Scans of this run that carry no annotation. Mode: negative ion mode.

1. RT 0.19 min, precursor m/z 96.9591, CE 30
(96.9591,100)
(78.9579,12)
(79.9562,5)

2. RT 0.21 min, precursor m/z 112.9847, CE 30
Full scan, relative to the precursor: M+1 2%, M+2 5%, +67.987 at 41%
(68.9946,100)

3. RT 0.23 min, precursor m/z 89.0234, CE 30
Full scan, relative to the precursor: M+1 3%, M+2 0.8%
(89.0234,100)
(87.0077,3)
(75.4995,3)
(56.3310,2)
(81.1320,2)
(56.3605,2)
(53.8000,2)
(53.1249,2)
(55.5590,2)

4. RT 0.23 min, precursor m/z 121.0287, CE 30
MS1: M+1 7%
(121.0286,100)
(93.0334,4)
(85.8856,2)
(105.8355,2)
(62.7943,2)
(83.2153,2)
(66.5683,2)

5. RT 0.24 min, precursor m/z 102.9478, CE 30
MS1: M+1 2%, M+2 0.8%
(87.9242,100)
(59.0126,35)
(57.0333,24)
(84.9748,18)

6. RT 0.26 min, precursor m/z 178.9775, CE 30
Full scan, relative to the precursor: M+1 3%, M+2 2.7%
(134.9873,100)
(90.9971,66)
(178.9776,12)
(104.9271,4)

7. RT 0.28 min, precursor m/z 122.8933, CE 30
(122.8936,100)
(78.9969,64)
(94.9919,52)
(87.9242,40)
(95.0127,22)
(105.9346,9)
(100.8929,8)

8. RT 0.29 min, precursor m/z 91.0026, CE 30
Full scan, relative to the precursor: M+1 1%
(65.6061,100)
(88.4962,86)
(57.0160,80)
(55.6982,74)

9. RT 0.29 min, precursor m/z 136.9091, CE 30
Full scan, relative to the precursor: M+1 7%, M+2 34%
(92.9189,100)
(93.0337,26)

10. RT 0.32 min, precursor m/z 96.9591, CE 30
(96.9591,100)
(78.9579,12)
(79.9562,5)

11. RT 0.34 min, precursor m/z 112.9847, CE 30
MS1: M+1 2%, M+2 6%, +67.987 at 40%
(68.9945,100)

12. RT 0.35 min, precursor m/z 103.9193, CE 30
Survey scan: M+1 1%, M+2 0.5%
(103.9192,100)
(100.5336,2)
(94.5779,2)
(92.7143,2)
(72.0129,2)
(80.3408,2)
(57.4083,2)

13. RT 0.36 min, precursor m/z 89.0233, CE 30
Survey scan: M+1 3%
(89.0234,100)
(81.6281,3)
(78.3410,2)
(81.2977,2)
(59.2180,2)
(54.4359,2)
(52.9061,2)
(69.9197,2)

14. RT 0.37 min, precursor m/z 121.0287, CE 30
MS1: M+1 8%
(121.0287,100)
(93.0336,5)
(93.9116,2)
(104.1272,2)

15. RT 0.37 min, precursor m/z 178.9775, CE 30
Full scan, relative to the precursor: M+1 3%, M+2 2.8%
(134.9872,100)
(90.9970,74)
(178.9773,12)

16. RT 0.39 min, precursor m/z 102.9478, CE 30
(87.9243,100)
(57.0333,28)
(59.0127,20)

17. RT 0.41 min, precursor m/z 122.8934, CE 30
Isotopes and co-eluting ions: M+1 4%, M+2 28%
(122.8934,100)
(78.9969,91)
(87.9243,46)
(94.9919,19)
(95.0133,12)
(102.0901,8)
(54.0673,7)

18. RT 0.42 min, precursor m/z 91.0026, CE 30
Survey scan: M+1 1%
(78.0032,100)
(89.4059,99)
(53.0948,95)
(66.6848,76)

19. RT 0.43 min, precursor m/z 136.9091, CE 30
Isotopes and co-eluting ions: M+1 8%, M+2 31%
(92.9190,100)
(93.0335,27)
(108.0209,5)

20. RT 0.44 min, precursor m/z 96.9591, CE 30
(96.9591,100)
(78.9579,11)
(79.9562,5)

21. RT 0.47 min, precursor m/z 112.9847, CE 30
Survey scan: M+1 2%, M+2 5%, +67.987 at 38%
(68.9946,100)

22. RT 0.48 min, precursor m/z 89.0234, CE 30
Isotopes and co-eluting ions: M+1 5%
(89.0233,100)
(87.0077,3)
(57.1548,2)
(68.0271,2)
(52.2053,2)
(60.1921,2)

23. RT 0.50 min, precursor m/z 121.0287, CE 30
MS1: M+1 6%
(121.0287,100)
(93.0336,4)
(105.4920,3)
(85.5276,3)
(69.5476,2)
(75.4945,2)
(58.5008,2)

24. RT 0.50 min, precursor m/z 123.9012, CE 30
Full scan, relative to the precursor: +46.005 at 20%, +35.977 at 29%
(87.9242,100)
(105.9350,32)
(123.9013,11)
(90.0431,8)
(78.9969,8)
(70.9001,7)

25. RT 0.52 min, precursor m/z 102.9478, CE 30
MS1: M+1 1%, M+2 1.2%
(87.9242,100)
(59.0126,21)
(91.0824,17)
(57.0334,17)

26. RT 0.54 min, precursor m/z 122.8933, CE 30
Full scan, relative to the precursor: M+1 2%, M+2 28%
(122.8938,100)
(78.9969,100)
(87.9243,40)
(94.9922,19)
(105.9351,18)
(77.9152,11)
(65.0025,9)

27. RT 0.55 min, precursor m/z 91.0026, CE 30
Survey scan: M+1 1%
(87.9376,100)
(60.1196,83)
(55.6023,78)

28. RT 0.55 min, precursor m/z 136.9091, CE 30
(92.9190,100)
(93.0335,28)
(108.0206,6)

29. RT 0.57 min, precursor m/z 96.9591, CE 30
(96.9591,100)
(78.9579,11)
(79.9562,5)

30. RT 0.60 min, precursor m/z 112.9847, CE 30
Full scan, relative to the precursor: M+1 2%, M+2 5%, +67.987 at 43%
(68.9946,100)

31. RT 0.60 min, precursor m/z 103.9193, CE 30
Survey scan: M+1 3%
(103.9192,100)
(87.9243,5)
(92.6263,2)
(92.6320,2)
(84.7440,2)
(50.2545,2)

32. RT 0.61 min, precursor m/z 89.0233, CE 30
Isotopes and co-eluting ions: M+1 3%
(89.0233,100)
(71.0126,4)
(53.6664,3)

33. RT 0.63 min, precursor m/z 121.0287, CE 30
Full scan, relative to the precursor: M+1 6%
(121.0286,100)
(93.0334,5)
(92.6291,3)
(60.6736,3)

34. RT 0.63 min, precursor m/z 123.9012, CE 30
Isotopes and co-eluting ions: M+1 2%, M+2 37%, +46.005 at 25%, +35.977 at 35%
(87.9240,100)
(105.9348,23)
(123.9012,14)
(86.9961,8)

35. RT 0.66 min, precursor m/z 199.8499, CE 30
(61.9871,100)
(125.8983,15)
(124.8906,15)
(103.9193,15)
(155.8968,6)

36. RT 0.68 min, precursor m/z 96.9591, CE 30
(96.9591,100)
(78.9579,11)
(79.9562,5)

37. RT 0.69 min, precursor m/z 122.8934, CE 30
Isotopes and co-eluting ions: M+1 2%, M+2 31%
(122.8931,100)
(78.9968,83)
(87.9241,57)
(94.9918,24)
(95.0126,23)
(105.9353,17)
(73.9583,11)

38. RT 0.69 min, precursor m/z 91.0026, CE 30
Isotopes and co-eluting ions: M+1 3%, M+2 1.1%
(87.6669,100)
(58.0074,99)
(62.8760,96)
(68.5366,93)
(50.3258,81)
(55.8282,77)
(57.0143,76)
(61.1701,75)

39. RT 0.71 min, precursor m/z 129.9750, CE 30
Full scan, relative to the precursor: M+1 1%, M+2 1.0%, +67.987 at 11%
(61.9871,100)

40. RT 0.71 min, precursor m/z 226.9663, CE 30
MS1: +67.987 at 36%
(130.9829,100)
(158.9781,57)
(114.9878,41)
(86.9930,12)
(102.9877,11)
(70.9976,8)

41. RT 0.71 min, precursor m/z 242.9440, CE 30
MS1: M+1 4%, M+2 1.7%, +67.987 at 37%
(146.9605,100)
(174.9557,78)
(118.9657,16)
(165.0829,4)

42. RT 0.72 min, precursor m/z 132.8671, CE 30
(132.8672,100)
(84.8707,5)
(55.1017,5)
(54.9857,4)

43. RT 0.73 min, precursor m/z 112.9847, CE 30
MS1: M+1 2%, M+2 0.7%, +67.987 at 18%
(68.9944,100)
(84.9895,60)
(106.8829,12)
(82.9044,11)

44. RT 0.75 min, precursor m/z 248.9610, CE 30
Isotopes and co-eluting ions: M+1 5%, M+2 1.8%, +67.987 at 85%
(112.9847,100)

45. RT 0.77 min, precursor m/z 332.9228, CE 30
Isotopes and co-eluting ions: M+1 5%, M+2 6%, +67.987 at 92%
(112.9847,100)
(180.9724,4)

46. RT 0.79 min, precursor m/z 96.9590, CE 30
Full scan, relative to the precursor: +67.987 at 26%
(96.9591,100)
(78.9579,47)
(79.9562,5)

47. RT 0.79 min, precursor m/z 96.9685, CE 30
(78.9579,100)
(79.9562,11)

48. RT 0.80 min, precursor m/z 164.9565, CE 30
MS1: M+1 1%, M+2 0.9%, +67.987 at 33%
(96.9589,100)
(96.9684,61)
(78.9579,22)

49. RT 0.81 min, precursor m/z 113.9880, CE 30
(71.0128,100)
(71.0489,18)
(78.2535,13)
(106.5963,12)

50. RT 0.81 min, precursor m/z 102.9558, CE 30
(74.0237,100)
(72.0080,66)
(92.0034,11)

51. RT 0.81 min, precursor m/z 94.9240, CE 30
(94.9241,100)
(94.9799,1)

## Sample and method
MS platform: Thermo Q Exactive Orbitrap
Sample: run type: pooled QC; method: negative mode, reversed phase; material: Cultured cells; chromatography: Reversed phase; Acquity UPLC HSS T3 (150 x 2.1mm,1.8um)
Data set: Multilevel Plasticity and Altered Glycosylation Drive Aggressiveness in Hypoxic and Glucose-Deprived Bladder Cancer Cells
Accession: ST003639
